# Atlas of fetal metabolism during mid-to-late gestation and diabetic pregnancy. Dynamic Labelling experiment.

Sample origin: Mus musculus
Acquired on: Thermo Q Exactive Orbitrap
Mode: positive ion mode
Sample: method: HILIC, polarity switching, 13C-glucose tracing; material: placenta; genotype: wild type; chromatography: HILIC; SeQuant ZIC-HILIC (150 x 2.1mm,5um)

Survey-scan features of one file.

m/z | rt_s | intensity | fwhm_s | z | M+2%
340.9143 | 1330 | 3.3e3 | 46 | - | -
594.8050 | 1330 | 3.0e3 | 75 | - | -
224.1269 | 1330 | 3.0e3 | 13 | - | -
238.9342 | 1330 | 2.3e3 | 23 | - | -
172.0962 | 1333 | 1.1e4 | 521 | - | -
220.1812 | 1333 | 6.6e3 | 464 | - | -
260.9422 | 1333 | 5.2e3 | 216 | - | -
128.0816 | 1333 | 4.5e3 | 561 | - | -
96.0446 | 1333 | 3.9e3 | 140 | - | -
126.0659 | 1333 | 3.7e3 | 262 | - | -
204.1223 | 1333 | 3.4e3 | 33 | - | -
101.0791 | 1333 | 3.0e3 | 59 | - | -
223.0953 | 1333 | 2.5e3 | 30 | - | -
212.0838 | 1336 | 5.8e4 | 354 | - | -
241.1536 | 1336 | 4.1e4 | 521 | 1 | -
121.0187 | 1336 | 3.5e4 | 232 | - | -
139.0290 | 1336 | 1.7e4 | 183 | - | -
96.0238 | 1336 | 1.6e4 | 298 | - | -
196.0800 | 1336 | 1.4e4 | 319 | - | -
422.8629 | 1336 | 9.9e3 | 538 | - | -
338.8936 | 1336 | 8.4e3 | 265 | - | -
178.9683 | 1336 | 7.9e3 | 239 | - | -
112.0756 | 1336 | 7.5e3 | 17 | - | -
138.0546 | 1336 | 6.5e3 | 196 | - | -
151.0749 | 1336 | 3.9e3 | 66 | - | -
174.1119 | 1336 | 3.7e3 | 52 | - | -
99.0806 | 1336 | 3.3e3 | 39 | - | -
356.8903 | 1336 | 3.1e3 | 56 | - | -
282.2777 | 1336 | 3.0e3 | 59 | - | -
156.9895 | 1336 | 2.4e3 | 20 | - | -
212.1080 | 1340 | 2.0e4 | 360 | - | -
199.9798 | 1340 | 9.6e3 | 255 | - | -
278.9142 | 1340 | 5.7e3 | 121 | - | -
152.0701 | 1340 | 4.6e3 | 108 | - | -
294.0551 | 1340 | 4.0e3 | 33 | - | -
322.9038 | 1340 | 3.5e3 | 36 | - | -
421.1712 | 1340 | 3.3e3 | 49 | - | -
237.0756 | 1340 | 3.2e3 | 30 | - | -
115.0865 | 1340 | 3.1e3 | 85 | - | -
296.9249 | 1343 | 5.7e4 | 434 | - | -
360.8628 | 1343 | 9.9e3 | 127 | - | -
200.9498 | 1343 | 9.1e3 | 131 | - | -
188.0239 | 1343 | 8.2e3 | 216 | - | -
122.0026 | 1343 | 8.2e3 | 206 | - | -
215.1018 | 1343 | 6.2e3 | 219 | - | -
280.1201 | 1343 | 4.0e3 | 39 | - | -
137.0592 | 1343 | 3.4e3 | 20 | - | -
438.8528 | 1343 | 3.1e3 | 26 | - | -
278.9270 | 1346 | 7.9e3 | 262 | - | -
297.9246 | 1346 | 6.0e3 | 411 | - | -
300.8961 | 1350 | 1.6e4 | 72 | - | -
378.8733 | 1350 | 1.4e4 | 451 | - | -
298.9217 | 1350 | 5.0e3 | 180 | - | -
344.8857 | 1350 | 4.6e3 | 85 | - | -
137.0246 | 1350 | 4.2e3 | 525 | - | -
382.8436 | 1350 | 4.0e3 | 30 | - | -
184.9193 | 1350 | 3.8e3 | 20 | - | -
200.1276 | 1350 | 3.7e3 | 170 | - | -
234.0856 | 1350 | 3.5e3 | 30 | - | -
183.1376 | 1350 | 3.4e3 | 59 | - | -
186.1121 | 1350 | 3.1e3 | 33 | - | -
145.0967 | 1350 | 2.6e3 | 20 | - | -
218.9479 | 1353 | 4.5e4 | 114 | - | -
362.8961 | 1353 | 1.4e4 | 62 | - | -
400.8550 | 1353 | 1.1e4 | 43 | - | -
188.1750 | 1353 | 8.8e3 | 89 | - | -
444.8448 | 1353 | 7.3e3 | 49 | - | -
100.9791 | 1353 | 6.1e3 | 96 | - | -
101.0711 | 1353 | 5.9e3 | 236 | - | -
300.9087 | 1353 | 5.8e3 | 33 | - | -
213.1113 | 1353 | 3.5e3 | 36 | - | -
73.0652 | 1353 | 3.3e3 | 72 | - | -
209.0593 | 1353 | 2.8e3 | 16 | - | -
213.1475 | 1353 | 2.7e3 | 19 | - | -
140.1066 | 1353 | 2.4e3 | 23 | - | -
142.0051 | 1356 | 1.0e4 | 144 | - | -
143.1062 | 1356 | 1.0e4 | 394 | - | -
366.8676 | 1356 | 9.9e3 | 19 | - | -
322.8779 | 1356 | 8.8e3 | 26 | - | -
388.8495 | 1356 | 6.6e3 | 23 | - | -
422.8370 | 1356 | 6.3e3 | 26 | - | -
240.9424 | 1356 | 6.2e3 | 39 | - | -
466.8262 | 1356 | 5.2e3 | 30 | - | -
266.9136 | 1356 | 4.9e3 | 78 | - | -
550.8100 | 1356 | 4.7e3 | 23 | - | -
488.8080 | 1356 | 4.7e3 | 20 | - | -
140.9710 | 1360 | 6.0e4 | 33 | - | -
240.9295 | 1360 | 1.4e4 | 36 | - | -
306.9006 | 1360 | 6.7e3 | 33 | - | -
212.0748 | 1360 | 5.7e3 | 29 | - | -
202.9331 | 1360 | 4.0e3 | 16 | - | -
141.1018 | 1363 | 4.7e3 | 314 | - | -
266.8958 | 1363 | 4.1e3 | 13 | - | -
528.8001 | 1363 | 3.2e3 | 16 | - | -
316.9035 | 1366 | 8.0e3 | 63 | - | -
351.4511 | 1366 | 5.5e3 | 13 | - | -
484.8933 | 1366 | 5.4e3 | 57 | - | -
202.9452 | 1366 | 4.9e3 | 16 | - | -
312.9063 | 1366 | 4.8e3 | 20 | - | -
356.8543 | 1366 | 4.3e3 | 23 | - | -
